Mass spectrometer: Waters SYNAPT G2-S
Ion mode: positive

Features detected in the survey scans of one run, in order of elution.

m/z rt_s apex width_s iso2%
331.2076 176 1.0e3 29 -
124.0873 176 7.7e2 29 -
125.1074 176 6.4e2 58 -
339.2666 176 4.9e2 20 -
797.5359 180 9.8e2 32 -
214.2526 180 7.0e2 255 -
366.1656 180 6.9e2 41 -
550.3267 183 1.1e3 44 -
831.5650 183 1.0e3 20 -
580.3527 183 9.3e2 41 -
572.3705 183 8.3e2 25 -
277.1962 183 7.9e2 37 -
526.3266 188 1.1e3 29 -
118.0653 188 8.9e2 124 -
552.4012 188 7.7e2 32 -
285.3343 188 6.8e2 37 -
503.1066 188 5.4e2 46 -
138.0914 188 5.0e2 75 -
732.5418 188 4.9e2 49 -
445.2936 188 4.3e2 41 -
709.1241 188 4.1e2 34 -
550.3839 192 1.0e3 22 -
489.3120 192 6.3e2 29 -
430.2426 192 6.1e2 102 -
837.7625 192 5.7e2 45 -
783.1445 192 5.5e2 46 -
584.2979 196 1.3e3 49 -
387.2874 196 1.2e3 34 -
308.1848 196 1.2e3 107 -
357.0118 196 9.0e2 173 -
538.3847 196 8.7e2 37 -
129.0692 196 7.4e2 115 -
515.5354 196 7.4e2 168 -
326.9656 196 7.3e2 177 -
580.2795 196 7.3e2 49 -
578.2183 196 6.9e2 25 -
210.1848 196 6.8e2 115 -
251.1790 196 6.1e2 71 -
187.1478 196 5.2e2 36 -
105.0702 196 4.8e2 122 -
536.2643 196 4.8e2 29 -
283.0483 196 4.4e2 44 -
133.0636 200 1.1e3 119 -
459.2464 200 1.1e3 46 -
359.2577 200 1.0e3 37 -
142.0773 200 9.7e2 87 -
475.2181 200 7.8e2 53 -
363.2859 200 7.5e2 20 -
820.5144 200 6.9e2 66 -
125.0712 200 6.8e2 119 -
327.0768 200 6.6e2 49 -
849.7651 200 6.3e2 70 -
289.1391 200 6.1e2 73 -
416.0353 200 5.8e2 24 -
496.3747 200 5.4e2 29 -
650.3930 200 5.2e2 42 -
206.1179 200 5.0e2 70 -
508.2810 200 5.0e2 29 -
159.1169 205 1.4e3 112 -
143.0853 205 1.2e3 78 -
508.3728 205 1.1e3 29 -
239.1052 205 1.1e3 24 -
263.1788 205 1.0e3 70 -
194.1087 205 9.7e2 107 -
466.2628 205 9.6e2 94 -
253.1946 205 9.3e2 115 -
574.3501 205 8.8e2 66 -
131.0854 205 8.0e2 124 -
249.1633 205 7.4e2 98 -
193.1007 205 7.1e2 78 -
161.1323 205 6.9e2 37 -
166.1587 205 6.3e2 45 -
451.2680 205 4.5e2 20 -
784.5843 208 1.4e3 78 -
185.1323 208 1.3e3 103 -
557.2551 208 1.2e3 148 -
181.1008 208 1.0e3 124 -
414.3207 208 1.0e3 33 -
486.5020 208 9.6e2 188 -
314.2322 208 9.0e2 20 -
536.3264 208 6.2e2 90 -
521.2741 208 6.2e2 29 -
156.0925 208 6.0e2 90 -
399.2498 208 5.6e2 63 -
811.6088 208 4.3e2 33 -
537.2957 212 1.1e3 34 -
145.1012 212 1.1e3 54 -
115.0543 212 9.5e2 168 -
632.4026 212 8.5e2 29 -
173.1324 212 7.7e2 119 -
221.0841 212 7.3e2 176 -
317.2240 212 6.5e2 29 -
199.1803 212 6.3e2 111 -
235.1465 212 6.2e2 25 -
416.3358 212 6.1e2 29 -
207.1168 212 4.9e2 49 -
552.2735 212 4.9e2 41 -
351.0974 212 4.8e2 69 -
237.1621 217 1.4e3 49 -
836.5384 217 1.4e3 49 -
